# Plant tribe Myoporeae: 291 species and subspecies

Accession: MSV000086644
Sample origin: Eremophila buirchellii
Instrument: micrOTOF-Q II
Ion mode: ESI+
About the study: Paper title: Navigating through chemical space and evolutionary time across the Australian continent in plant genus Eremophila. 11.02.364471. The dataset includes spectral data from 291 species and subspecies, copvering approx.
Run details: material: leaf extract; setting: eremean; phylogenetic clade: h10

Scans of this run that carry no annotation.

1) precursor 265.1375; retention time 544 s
mz,intensity
83.0488,100
95.0129,67
111.0067,38
147.0799,16
135.0794,14
121.1014,12
145.0632,11
119.0846,10
163.0744,8
81.0692,8
121.0631,8
79.0553,7
107.0852,7
71.0481,7

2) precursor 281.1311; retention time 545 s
mz,intensity
83.0496,100
105.0680,31
133.0643,13
135.0768,13
161.0599,13
107.0861,10
163.0747,9
147.0801,9
133.0971,7
121.1001,6
125.0576,6
95.0858,6
121.0609,6
79.0546,5

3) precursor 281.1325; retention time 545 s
mz,intensity
83.0497,100
105.0697,30
161.0574,22
163.0773,20
133.0671,15
147.0793,15
107.0937,11
79.0533,11
111.0080,11
217.1183,10
125.0593,10
199.1115,9
135.1354,9
84.0521,9

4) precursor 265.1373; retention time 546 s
mz,intensity
95.0131,100
83.0491,85
111.0077,31
147.0791,13
107.0847,13
135.0807,11
93.0695,11
117.0692,11
91.0532,11
79.0546,11
105.0694,10
81.0709,9
99.0452,8
151.0754,8

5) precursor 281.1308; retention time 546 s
mz,intensity
83.0491,100
105.0700,43
133.0649,24
161.0590,19
199.1107,16
107.0832,12
147.0793,10
171.1202,10
125.0588,8
135.0848,7
217.1295,7
117.0649,6
111.0090,6
163.0749,6

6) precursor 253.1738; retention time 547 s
mz,intensity
175.1114,100
119.0862,51
133.0664,34
107.0868,24
133.0991,23
105.0677,23
157.1001,18
189.1617,15
95.0879,15
147.0792,14
93.0681,12
176.1110,12
109.1005,12
99.0833,11

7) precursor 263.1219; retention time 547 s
mz,intensity
95.0137,100
83.0492,64
147.0838,29
111.0064,28
135.0792,20
107.0845,17
105.0699,16
119.0860,16
91.0550,12
71.0476,12
93.0727,11
97.0280,11
143.0862,11
133.0630,10

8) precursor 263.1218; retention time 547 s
mz,intensity
95.0135,100
83.0495,61
147.0810,34
119.0856,32
105.0693,29
111.0071,25
135.0807,23
107.0862,19
199.1140,14
171.1177,14
93.0709,13
95.0860,13
91.0530,13
149.0948,12

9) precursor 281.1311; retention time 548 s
mz,intensity
83.0491,100
105.0710,31
161.0595,19
133.0656,17
135.0803,12
163.0769,9
107.0843,9
171.1160,8
147.0843,7
179.0735,7
81.0657,7
189.1253,7
97.0253,6
91.0520,6

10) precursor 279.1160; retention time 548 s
mz,intensity
83.0494,100
105.0706,44
163.0745,22
161.0595,19
119.0878,19
245.1115,16
135.0826,14
133.0660,13
199.1122,12
157.1026,12
171.1165,12
123.0751,11
95.0517,11
189.1228,10

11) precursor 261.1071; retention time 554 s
mz,intensity
95.0132,100
105.0694,20
151.0731,18
133.0673,11
119.0828,9
129.0726,9
132.0851,7
113.0200,7
80.0475,7
182.0738,6
161.1097,6
146.0702,5
97.0722,5
111.0488,5

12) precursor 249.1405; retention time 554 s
mz,intensity
95.0135,100
83.0490,15
101.0590,12
93.0701,8
145.1029,8
81.0692,8
85.0674,7
131.0850,7
95.0857,6
96.0166,6
107.0855,6
79.0537,5
149.1022,4
107.0511,4

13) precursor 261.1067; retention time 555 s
mz,intensity
95.0128,100
151.0734,16
105.0701,15
133.0645,11
96.0147,9
147.0789,7
81.0667,6
131.0847,5
95.0850,5
175.0761,5
210.0680,5
91.0540,4
97.0621,4
119.0817,4

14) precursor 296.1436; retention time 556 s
mz,intensity
95.0127,100
243.1008,70
151.0766,33
149.0973,25
81.0684,20
133.0633,16
175.0729,14
113.0233,14
225.0897,13
244.1093,12
197.0995,12
105.0691,11
215.1063,11
147.0828,9

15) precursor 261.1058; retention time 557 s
mz,intensity
95.0127,100
105.0702,15
151.0746,10
147.0798,8
133.0656,8
96.0158,6
119.0871,5
175.0739,4
169.0995,4
95.0852,4
97.0644,3
91.0549,3
197.0955,3
113.0254,3

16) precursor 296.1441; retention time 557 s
mz,intensity
95.0130,100
243.1009,65
151.0754,28
149.0972,21
113.0244,19
133.0635,12
81.0694,11
175.0761,10
215.1072,10
225.0953,9
197.0937,8
244.1041,8
105.0710,8
147.0808,7

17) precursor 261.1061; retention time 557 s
mz,intensity
95.0126,100
105.0700,14
151.0743,13
133.0649,11
147.0813,9
96.0161,5
119.0830,5
91.0547,5
95.0852,4
81.0684,3
97.0654,3
243.1033,3
131.0884,3
175.0757,3

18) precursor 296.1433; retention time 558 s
mz,intensity
95.0125,100
243.1016,49
151.0754,35
149.0978,20
81.0686,15
175.0771,13
225.0905,11
244.1062,10
113.0246,10
215.1132,9
133.0696,9
197.0956,9
147.0803,8
152.0764,7

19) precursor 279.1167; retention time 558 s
mz,intensity
95.0133,100
151.0748,42
105.0719,21
243.0984,18
175.0751,14
147.0800,12
133.0626,11
83.0479,10
93.0712,9
81.0690,8
91.0556,7
149.0903,7
119.0863,6
215.1073,6

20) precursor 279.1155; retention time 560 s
mz,intensity
95.0134,100
83.0493,87
151.0739,33
133.0679,19
105.0714,15
243.1048,12
175.0775,11
81.0686,9
113.0262,9
147.0882,8
197.0936,7
97.0612,6
161.0583,6
79.0545,6

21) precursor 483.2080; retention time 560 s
mz,intensity
125.0595,100
437.2101,67
135.1157,60
181.1224,42
83.0470,19
329.0783,18
483.2123,18
146.0555,16
438.2094,14
158.0875,10
283.0667,10
337.1542,9
163.1126,9
93.0741,8

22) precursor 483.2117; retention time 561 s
mz,intensity
125.0591,100
437.2017,54
135.1170,45
181.1215,43
483.2081,37
438.2052,18
83.0490,17
337.1516,13
329.0800,13
95.0831,12
427.1615,11
465.2040,11
303.1029,10
257.0919,9

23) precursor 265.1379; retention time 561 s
mz,intensity
83.0494,100
111.0101,14
117.0709,11
107.0830,11
93.0663,11
147.0822,9
91.0551,8
85.0650,8
135.0802,8
105.0717,7
145.0639,6
121.0996,6
125.0675,5
79.0524,5

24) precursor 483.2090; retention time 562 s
mz,intensity
125.0608,100
437.2069,52
135.1184,35
181.1219,31
126.0618,14
438.2199,13
257.0925,11
81.0692,10
303.0945,8
95.0851,8
182.1247,8
139.0778,8
121.0985,8
329.0800,7

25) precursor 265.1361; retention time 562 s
mz,intensity
83.0493,100
111.0078,16
147.0793,11
84.0517,8
121.1024,8
97.0646,7
85.0647,7
145.0654,7
79.0546,5
93.0765,5
81.0719,5
125.0579,5
95.0173,4
83.0091,4

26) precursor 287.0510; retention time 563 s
mz,intensity
287.0533,100
109.1022,10
137.0204,10
83.0523,8
153.0181,8
147.0435,7
111.0067,6
95.0878,6
81.0706,5
99.0781,5
135.1190,5
71.0570,5
135.0818,5
137.0935,5

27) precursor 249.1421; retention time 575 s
mz,intensity
95.0130,100
147.0805,48
83.0498,37
129.0682,11
119.0855,9
93.0717,9
85.0639,7
81.0712,6
105.0715,6
148.0855,5
91.0559,5
121.1013,5
79.0546,5
175.0738,4

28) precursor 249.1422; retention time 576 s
mz,intensity
95.0132,100
147.0803,45
83.0491,32
119.0850,12
129.0698,10
96.0168,7
175.0740,6
81.0695,6
91.0532,6
148.0858,6
85.0647,5
121.1019,5
79.0529,5
93.0707,4

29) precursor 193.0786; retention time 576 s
mz,intensity
95.0130,100
91.0549,96
119.0845,92
147.0815,74
129.0700,66
79.0540,53
81.0713,25
107.0492,21
132.0576,21
103.0529,20
93.0699,18
81.0324,17
117.0709,17
105.0679,13

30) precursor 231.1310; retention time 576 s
mz,intensity
147.0798,100
95.0136,98
119.0857,35
129.0695,28
91.0554,13
148.0822,12
121.1003,10
107.0489,9
79.0529,8
129.1114,8
117.0707,8
130.0727,5
93.0698,5
96.0144,5

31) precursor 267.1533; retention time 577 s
mz,intensity
147.0805,100
95.0134,32
119.0851,12
148.0855,12
129.0698,10
125.0595,9
83.0500,8
193.0865,7
81.0694,7
79.0528,5
175.0750,4
165.0898,4
97.0647,3
91.0550,3

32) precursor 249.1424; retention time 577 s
mz,intensity
95.0131,100
147.0807,48
83.0491,36
119.0861,13
129.0693,10
121.1013,7
79.0548,6
81.0694,6
91.0548,5
148.0840,5
96.0172,5
175.0751,5
93.0691,4
97.0641,3

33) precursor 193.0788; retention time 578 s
mz,intensity
95.0127,100
119.0862,93
91.0536,93
147.0812,63
129.0701,55
79.0542,47
81.0336,32
117.0705,30
81.0702,27
107.0495,22
132.0562,20
105.0693,17
77.0398,15
128.0621,13

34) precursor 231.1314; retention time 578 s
mz,intensity
95.0126,100
147.0809,96
129.0697,28
119.0849,27
91.0553,13
148.0852,10
121.1014,9
96.0144,6
93.0723,6
117.0718,5
107.0486,5
105.0687,5
79.0548,5
81.0338,5

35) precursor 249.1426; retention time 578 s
mz,intensity
95.0130,100
147.0807,46
83.0489,32
119.0858,12
129.0700,8
121.1008,7
96.0161,6
175.0749,5
81.0696,5
91.0545,5
148.0835,5
79.0548,4
93.0695,4
125.0604,3

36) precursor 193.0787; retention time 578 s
mz,intensity
91.0544,100
95.0137,95
119.0855,83
147.0808,81
129.0694,59
79.0542,49
117.0699,28
81.0340,27
77.0388,21
107.0489,20
81.0696,20
132.0582,18
103.0552,17
128.0625,15

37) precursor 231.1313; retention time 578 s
mz,intensity
147.0807,100
95.0130,98
119.0863,27
129.0693,22
91.0547,14
148.0835,11
121.1013,10
96.0158,5
132.0563,4
117.0737,3
130.0724,3
81.0323,3
128.0608,3
93.0694,2

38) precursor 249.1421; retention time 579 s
mz,intensity
95.0130,100
147.0805,48
83.0492,32
119.0855,13
129.0698,9
91.0544,6
121.1017,6
79.0537,6
148.0843,5
81.0699,5
175.0752,5
96.0170,4
93.0705,4
125.0601,3

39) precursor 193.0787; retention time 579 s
mz,intensity
95.0131,100
91.0542,91
147.0805,85
119.0857,76
79.0541,52
129.0702,46
81.0337,31
81.0695,30
117.0699,29
132.0566,20
77.0391,18
105.0686,17
107.0502,15
93.0689,13

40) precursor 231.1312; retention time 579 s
mz,intensity
147.0804,100
95.0130,91
119.0864,30
129.0696,23
91.0544,12
148.0838,10
121.1003,9
105.0697,6
117.0719,5
96.0189,4
93.0701,4
81.0347,4
132.0561,3
95.0505,3

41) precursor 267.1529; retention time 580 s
mz,intensity
147.0805,100
95.0131,31
119.0857,13
148.0841,10
129.0703,9
83.0492,8
125.0598,8
193.0864,8
81.0696,7
79.0541,6
175.0749,4
165.0906,4
91.0545,4
97.0654,3

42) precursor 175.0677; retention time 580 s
mz,intensity
91.0539,100
105.0338,60
119.0851,29
77.0397,18
117.0712,17
105.0675,17
104.0615,14
103.0552,14
128.0595,12
132.0558,11
129.0675,11
92.0548,11
81.0352,10
79.0537,9

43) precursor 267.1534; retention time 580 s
mz,intensity
147.0805,100
95.0128,31
119.0856,12
148.0838,9
129.0701,9
125.0608,9
193.0859,8
83.0491,8
81.0704,6
79.0543,6
165.0912,4
175.0755,4
97.0650,4
91.0545,3

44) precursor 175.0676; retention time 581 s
mz,intensity
91.0538,100
105.0333,53
119.0863,34
117.0702,20
103.0508,18
65.0387,17
132.0554,16
128.0616,16
79.0539,15
105.0680,14
129.0670,13
77.0376,12
175.0714,11
106.0352,10

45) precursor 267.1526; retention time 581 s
mz,intensity
147.0803,100
95.0125,31
119.0856,13
148.0843,10
125.0596,9
129.0696,9
83.0485,8
193.0857,8
81.0698,7
79.0540,6
165.0906,4
175.0746,4
91.0539,4
97.0644,3

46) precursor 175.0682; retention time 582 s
mz,intensity
91.0545,100
105.0338,61
119.0835,39
103.0524,23
117.0710,18
104.0640,15
132.0565,13
115.0552,12
81.0335,12
77.0367,11
128.0661,11
106.0420,10
79.0584,9
129.0763,9

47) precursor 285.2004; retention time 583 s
mz,intensity
147.0804,100
95.0132,21
148.0834,11
83.0490,11
193.0866,11
125.0606,10
119.0859,6
81.0701,5
129.0710,5
175.0767,4
79.0541,4
165.0890,3
121.1008,2
91.0538,2

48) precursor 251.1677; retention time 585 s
mz,intensity
95.0125,100
147.0801,50
83.0494,27
119.0849,20
148.0819,13
121.1017,8
81.0681,8
79.0535,7
91.0561,6
85.0673,6
129.0687,6
96.0199,5
93.0719,5
165.0901,5

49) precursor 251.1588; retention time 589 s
mz,intensity
95.0135,100
147.0806,75
83.0506,37
79.0531,19
85.0642,18
121.1000,16
148.0846,13
81.0692,13
119.0847,11
96.0184,9
111.0442,9
125.0575,9
175.0744,8
129.0674,7

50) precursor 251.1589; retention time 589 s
mz,intensity
95.0127,100
147.0801,56
83.0480,54
81.0681,30
85.0648,23
121.0993,19
96.0148,16
119.0846,13
148.0862,10
79.0566,9
129.0639,9
91.0527,8
57.0817,8
80.0559,7

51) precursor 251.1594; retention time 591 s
mz,intensity
95.0119,100
83.0492,61
147.0810,49
85.0650,45
121.1015,20
129.0675,19
81.0672,18
119.0852,16
175.0788,14
79.0549,13
147.1146,12
91.0551,10
125.0657,10
148.0844,9

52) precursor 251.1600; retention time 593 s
mz,intensity
95.0125,100
83.0486,47
85.0659,46
147.0810,39
81.0689,24
96.0152,17
91.0537,17
131.0880,14
119.0854,12
111.0426,12
93.0713,9
105.0731,9
95.0829,8
125.0590,8

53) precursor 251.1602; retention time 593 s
mz,intensity
95.0140,100
147.0819,42
85.0634,41
83.0492,29
231.1009,24
119.0858,22
81.0697,21
96.0163,16
129.0715,12
67.0535,11
106.0670,11
161.0551,11
79.0555,10
105.0751,9

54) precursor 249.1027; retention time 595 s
mz,intensity
95.0138,100
147.0803,63
83.0498,54
231.0985,47
161.0597,38
85.0649,25
129.0685,20
119.0841,19
121.1000,14
117.0716,11
232.1032,11
79.0523,10
125.0630,10
95.0849,9

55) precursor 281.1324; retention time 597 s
mz,intensity
83.0498,100
105.0693,38
133.0648,30
147.0827,29
161.0587,24
93.0707,24
95.0132,24
91.0543,21
179.0770,20
151.0744,17
79.0519,16
165.0540,14
147.0440,14
109.0668,14

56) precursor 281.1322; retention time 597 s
mz,intensity
83.0491,100
105.0701,37
133.0652,29
161.0609,21
147.0803,21
81.0693,18
125.0604,17
95.0124,16
179.0713,15
151.0748,13
137.0593,12
147.0411,11
107.0856,11
109.0659,10

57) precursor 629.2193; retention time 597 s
mz,intensity
301.0707,100
149.0944,78
167.1065,65
81.0714,20
311.1511,20
329.1599,13
302.0769,13
121.1017,9
293.1397,9
330.1588,8
312.1417,7
168.1131,5
145.0468,5
343.0826,5

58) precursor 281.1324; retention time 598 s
mz,intensity
83.0484,100
105.0699,49
161.0593,32
133.0657,29
179.0691,20
151.0746,18
125.0594,16
109.0657,14
119.0471,14
147.0821,13
165.0561,12
81.0684,11
79.0527,11
91.0518,10

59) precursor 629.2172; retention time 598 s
mz,intensity
301.0715,100
149.0949,81
167.1057,52
329.1541,29
311.1502,22
81.0712,20
302.0699,19
293.1353,16
168.1107,8
150.0967,8
121.1040,5
82.0726,5
145.0587,3
330.1550,3

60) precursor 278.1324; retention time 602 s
mz,intensity
95.0126,100
83.0489,24
105.0683,14
131.0849,14
149.0958,9
121.1024,7
179.0714,7
161.0625,6
151.0726,5
215.1108,5
81.0695,5
133.0665,5
79.0549,4
93.0673,4
